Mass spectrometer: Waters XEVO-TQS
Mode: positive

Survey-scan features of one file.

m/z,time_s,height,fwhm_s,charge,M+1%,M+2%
508.978,69,1.5e7,11,-,-,-
507.889,70,1.1e8,11,-,-,-
508.017,70,1.0e8,11,-,-,-
507.825,70,9.7e7,11,-,-,-
507.761,70,9.6e7,11,-,-,-
508.145,70,9.2e7,11,-,-,-
508.209,70,9.2e7,11,-,-,-
507.697,70,9.1e7,11,-,-,-
507.633,70,8.6e7,11,-,-,-
508.273,70,7.6e7,11,-,-,-
508.337,70,6.2e7,11,-,-,-
508.401,70,5.0e7,11,-,-,-
508.465,70,4.2e7,10,-,-,-
508.529,70,2.9e7,11,-,-,-
508.721,70,1.8e7,10,-,-,-
509.042,70,1.8e7,11,-,-,-
508.785,70,1.7e7,11,-,-,-
529.914,70,1.7e7,15,-,-,-
508.914,70,1.6e7,10,-,-,-
529.978,70,1.5e7,15,-,-,-
508.849,70,1.5e7,11,-,-,-
529.658,70,1.5e7,14,-,-,-
530.042,70,1.5e7,13,-,-,-
530.170,70,1.5e7,13,-,-,-
529.850,70,1.5e7,15,-,-,-
529.722,70,1.5e7,15,-,-,-
509.170,70,1.4e7,11,-,-,-
529.530,70,1.3e7,14,-,-,-
509.106,70,1.3e7,11,-,-,-
529.594,70,1.2e7,15,-,-,-
509.298,70,1.0e7,11,-,-,-
509.426,70,9.1e6,11,-,-,-
530.362,70,8.5e6,15,-,-,-
529.466,70,8.5e6,14,-,-,-
546.048,70,7.6e6,9,-,-,-
545.856,70,7.4e6,10,-,-,-
546.112,70,7.1e6,8,-,-,-
545.792,70,6.9e6,9,-,-,-
529.401,70,6.7e6,16,-,-,-
509.490,70,6.3e6,9,-,-,-
507.953,71,1.0e8,11,-,-,-
507.569,71,7.6e7,11,-,-,-
507.505,71,6.1e7,11,-,-,-
507.441,71,4.2e7,11,-,-,-
508.593,71,2.7e7,11,-,-,-
508.657,71,2.0e7,11,-,-,-
530.106,71,1.4e7,14,-,-,-
509.234,71,1.3e7,10,-,-,-
530.234,71,1.2e7,15,-,-,-
530.298,71,1.0e7,15,-,-,-
530.426,71,7.3e6,14,-,-,-
530.490,71,6.6e6,17,-,-,-
545.920,71,6.1e6,9,-,-,-
508.081,72,9.9e7,11,-,-,-
529.786,72,1.6e7,14,-,-,-
428.048,73,1.0e7,7,-,-,-
427.536,73,7.7e6,9,-,-,-
427.792,74,1.2e7,6,-,-,-
149.055,74,1.1e7,6,-,-,-
427.856,74,1.1e7,7,-,-,-
509.362,74,1.0e7,10,-,-,-
427.984,74,1.0e7,7,-,-,-
428.112,74,9.7e6,9,-,-,-
148.991,74,9.4e6,10,-,-,-
148.927,74,9.4e6,7,-,-,-
428.176,74,9.2e6,13,-,-,-
427.728,74,9.2e6,10,-,-,-
427.920,74,9.0e6,10,-,-,-
148.671,74,8.7e6,5,-,-,-
148.799,74,8.5e6,10,-,-,-
148.863,74,8.5e6,9,-,-,-
427.664,74,8.4e6,11,-,-,-
148.735,74,8.1e6,7,-,-,-
148.543,74,7.5e6,8,-,-,-
149.248,74,7.0e6,13,-,-,-
149.184,74,6.7e6,12,-,-,-
149.120,74,6.3e6,12,-,-,-
428.369,74,6.1e6,8,-,-,-
507.377,75,1.3e7,11,-,-,-
427.600,75,9.7e6,7,-,-,-
428.240,75,8.2e6,14,-,-,-
148.607,75,6.9e6,6,-,-,-
428.304,75,6.3e6,7,-,-,-
262.977,79,1.2e7,4,-,-,-
263.042,79,9.6e6,5,-,-,-
263.170,79,7.6e6,5,-,-,-
262.721,79,7.2e6,4,-,-,-
59.459,218,1.3e7,69,-,-,-
143.292,286,6.5e6,55,-,-,-
142.715,289,7.1e6,66,-,-,-
143.164,292,7.5e6,57,-,-,-
142.651,296,6.4e6,46,-,-,-
142.780,296,6.1e6,59,-,-,-
142.844,298,6.9e6,57,-,-,-
142.972,299,7.3e6,36,-,-,-
143.100,301,8.5e6,46,-,-,-
142.908,301,7.2e6,63,-,-,-
142.587,301,6.5e6,31,-,-,-
261.120,305,7.3e6,21,-,-,-
261.377,309,6.1e6,17,-,-,-
239.413,310,8.7e6,17,-,-,-
143.036,310,7.3e6,83,-,-,-
238.708,312,9.0e6,17,-,-,-
261.185,312,7.9e6,14,-,-,-
260.992,312,7.8e6,16,-,-,-
261.249,312,7.0e6,17,-,-,-
260.928,312,7.0e6,17,-,-,-
260.736,312,6.6e6,15,-,-,-
260.864,312,6.5e6,14,-,-,-
111.271,313,1.2e7,56,-,-,-
239.157,313,1.2e7,17,-,-,-
239.028,313,1.2e7,14,-,-,-
239.349,313,1.1e7,16,-,-,-
238.836,313,1.0e7,15,-,-,-
239.221,313,1.0e7,13,-,-,-
238.964,313,9.4e6,19,-,-,-
239.285,313,8.7e6,16,-,-,-
239.477,313,8.0e6,15,-,-,-
260.672,313,6.6e6,19,-,-,-
238.644,313,6.4e6,18,-,-,-
239.093,314,1.2e7,13,-,-,-
238.900,314,1.2e7,13,-,-,-
238.772,314,7.9e6,21,-,-,-
261.056,314,7.4e6,19,-,-,-
260.800,314,6.3e6,18,-,-,-
183.701,315,8.8e6,48,-,-,-
261.313,315,6.3e6,15,-,-,-
184.341,320,1.1e7,39,-,-,-
183.957,322,1.3e7,38,-,-,-
184.021,322,1.3e7,38,-,-,-
111.335,322,1.2e7,52,-,-,-
183.765,322,9.7e6,47,-,-,-
184.533,322,6.7e6,32,-,-,-
110.695,324,9.7e6,58,-,-,-
111.079,325,1.4e7,52,-,-,-
184.213,325,1.1e7,53,-,-,-
183.829,325,1.0e7,43,-,-,-
111.399,326,8.4e6,49,-,-,-
111.143,327,1.3e7,71,-,-,-
110.759,327,1.1e7,52,-,-,-
183.893,328,1.1e7,47,-,-,-
110.951,329,1.3e7,62,-,-,-
184.149,329,1.2e7,51,-,-,-
184.085,329,1.2e7,45,-,-,-
111.207,330,1.3e7,49,-,-,-
183.637,330,9.0e6,37,-,-,-
111.015,331,1.5e7,52,-,-,-
184.469,331,9.3e6,23,-,-,-
184.277,332,1.2e7,38,-,-,-
300.309,332,1.1e7,9,-,-,-
184.405,332,9.0e6,45,-,-,-
110.887,333,1.2e7,54,-,-,-
110.823,333,1.2e7,74,-,-,-
282.700,333,9.3e6,11,-,-,-
304.791,333,8.3e6,9,-,-,-
283.020,334,1.4e7,11,-,-,-
282.828,334,1.2e7,10,-,-,-
282.892,334,1.2e7,11,-,-,-
305.111,334,9.5e6,11,-,-,-
305.239,334,8.3e6,12,-,-,-
304.983,334,8.1e6,14,-,-,-
299.733,334,7.3e6,11,-,-,-
304.919,334,7.1e6,11,-,-,-
283.148,335,1.4e7,9,-,-,-
283.084,335,1.4e7,11,-,-,-
283.468,335,1.3e7,8,-,-,-
282.764,335,1.1e7,9,-,-,-
300.181,335,1.0e7,13,-,-,-
300.053,335,1.0e7,10,-,-,-
300.245,335,1.0e7,11,-,-,-
283.532,335,9.9e6,9,-,-,-
300.117,335,9.2e6,10,-,-,-
299.925,335,8.2e6,11,-,-,-
305.175,335,7.6e6,13,-,-,-
110.567,335,7.1e6,51,-,-,-
283.276,336,1.5e7,10,-,-,-
282.956,336,1.5e7,11,-,-,-
283.212,336,1.4e7,11,-,-,-
283.340,336,1.4e7,12,-,-,-
283.404,336,1.3e7,11,-,-,-
300.373,336,9.3e6,11,-,-,-
304.855,336,8.4e6,11,-,-,-
299.861,336,7.8e6,17,-,-,-
305.303,336,7.7e6,11,-,-,-
305.367,336,7.5e6,13,-,-,-
300.437,336,7.3e6,9,-,-,-
305.047,336,7.3e6,14,-,-,-
282.636,336,6.9e6,12,-,-,-
305.431,336,6.4e6,11,-,-,-
304.663,336,6.1e6,12,-,-,-
299.989,337,9.4e6,12,-,-,-
300.501,337,6.5e6,12,-,-,-
304.727,337,6.2e6,12,-,-,-
110.631,340,8.9e6,54,-,-,-
188.311,350,8.3e6,21,-,-,-
343.722,354,1.5e7,6,-,-,-
348.909,354,8.4e6,7,-,-,-
343.658,354,8.2e6,8,-,-,-
188.183,354,7.4e6,28,-,-,-
344.747,354,7.2e6,7,-,-,-
